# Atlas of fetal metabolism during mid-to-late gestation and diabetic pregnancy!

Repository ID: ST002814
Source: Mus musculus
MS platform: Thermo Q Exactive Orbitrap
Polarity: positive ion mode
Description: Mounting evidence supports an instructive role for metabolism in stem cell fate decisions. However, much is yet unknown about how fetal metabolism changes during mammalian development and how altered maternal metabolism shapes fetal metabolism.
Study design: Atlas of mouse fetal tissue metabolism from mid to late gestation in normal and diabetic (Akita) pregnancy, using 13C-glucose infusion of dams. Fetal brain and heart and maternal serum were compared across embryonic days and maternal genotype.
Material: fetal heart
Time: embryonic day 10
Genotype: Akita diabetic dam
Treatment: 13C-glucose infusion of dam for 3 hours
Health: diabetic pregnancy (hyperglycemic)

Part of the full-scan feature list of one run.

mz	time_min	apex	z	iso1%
232.9854	10.42	9.5e3	-	-
253.1806	10.42	8.6e3	-	-
175.1196	10.42	8.5e3	-	-
230.1756	10.42	8.1e3	-	-
189.1237	10.42	7.7e3	-	-
95.0612	10.42	7.2e3	-	-
180.1025	10.42	7.1e3	-	-
240.1715	10.42	6.6e3	-	-
198.1496	10.42	6.6e3	-	-
423.1841	10.42	6.0e3	-	-
215.1647	10.42	5.7e3	-	-
156.1389	10.42	4.9e3	-	-
733.1099	10.48	7.3e4	1	35
190.9723	10.48	3.4e4	-	-
186.0169	10.48	3.3e4	-	-
262.0513	10.48	3.2e4	-	-
556.1396	10.48	1.7e4	-	-
172.0974	10.48	1.5e4	-	-
152.0922	10.48	1.2e4	-	-
342.2030	10.48	1.0e4	-	-
218.1507	10.48	7.4e3	-	-
711.1286	10.54	2.1e5	1	27
168.9903	10.54	6.5e4	-	-
263.0881	10.54	6.1e4	-	-
212.0601	10.54	5.6e4	-	-
248.0771	10.54	5.3e4	-	-
831.0787	10.54	2.8e4	-	-
388.1104	10.54	1.8e4	-	-
775.2134	10.54	1.1e4	-	-
173.1176	10.54	8.4e3	-	-
833.0773	10.54	7.8e3	-	-
222.0979	10.54	6.8e3	-	-
373.9026	10.54	6.6e3	-	-
252.1092	10.54	5.7e3	-	-
192.1238	10.54	5.6e3	-	-
462.1474	10.54	5.2e3	-	-
212.0916	10.59	1.1e5	-	-
198.9441	10.59	7.4e4	-	-
249.0724	10.59	3.4e4	-	-
290.0732	10.59	1.5e4	-	-
184.0360	10.59	8.8e3	-	-
257.1693	10.59	8.3e3	-	-
201.1242	10.59	5.8e3	-	-
226.1083	10.59	5.4e3	-	-
137.9837	10.65	1.7e5	-	-
252.9778	10.65	1.5e5	-	-
176.9621	10.65	1.2e5	-	-
248.0224	10.65	9.8e4	-	-
133.0283	10.65	9.6e4	-	-
257.9331	10.65	9.5e4	-	-
212.1299	10.65	6.2e4	-	-
212.1772	10.65	5.7e4	-	-
193.9888	10.65	4.9e4	-	-
158.9130	10.65	3.9e4	-	-
240.9065	10.65	3.8e4	-	-
235.9512	10.65	3.1e4	-	-
372.9270	10.65	2.4e4	-	-
367.9718	10.65	2.4e4	-	-
153.9576	10.65	2.2e4	-	-
212.0666	10.65	1.8e4	-	-
292.9427	10.65	1.8e4	-	-
230.9956	10.65	1.7e4	-	-
276.9652	10.65	1.6e4	-	-
374.9422	10.65	1.5e4	-	-
273.9072	10.65	1.3e4	-	-
202.9584	10.65	1.3e4	-	-
254.9736	10.65	1.2e4	-	-
390.9197	10.65	1.2e4	-	-
120.9572	10.65	1.2e4	-	-
431.8927	10.65	1.2e4	-	-
179.0104	10.65	1.1e4	-	-
254.9397	10.65	1.1e4	-	-
219.9841	10.65	1.0e4	-	-
333.9693	10.65	9.3e3	-	-
217.9891	10.65	8.8e3	-	-
377.8827	10.65	8.6e3	-	-
254.0667	10.65	7.4e3	-	-
322.9472	10.65	7.2e3	-	-
349.8931	10.65	6.8e3	-	-
264.0543	10.65	5.8e3	-	-
242.1585	10.65	5.3e3	-	-
221.0749	10.65	5.2e3	-	-
369.2505	10.71	2.1e5	1	20
142.9391	10.71	1.9e5	-	-
262.8886	10.71	6.2e4	-	-
192.0509	10.71	5.2e4	-	-
185.1291	10.71	4.1e4	2	23
244.0243	10.71	3.7e4	-	-
260.0020	10.71	3.5e4	-	-
183.9658	10.71	3.0e4	-	-
218.9755	10.71	2.1e4	-	-
202.9980	10.71	2.0e4	-	-
278.8625	10.71	2.0e4	-	-
354.0269	10.71	1.8e4	-	-
212.1369	10.71	1.7e4	-	-
316.9525	10.71	1.6e4	-	-
212.1123	10.71	1.1e4	-	-
379.8975	10.71	9.4e3	-	-
433.8888	10.71	8.8e3	-	-
236.9859	10.71	7.4e3	-	-
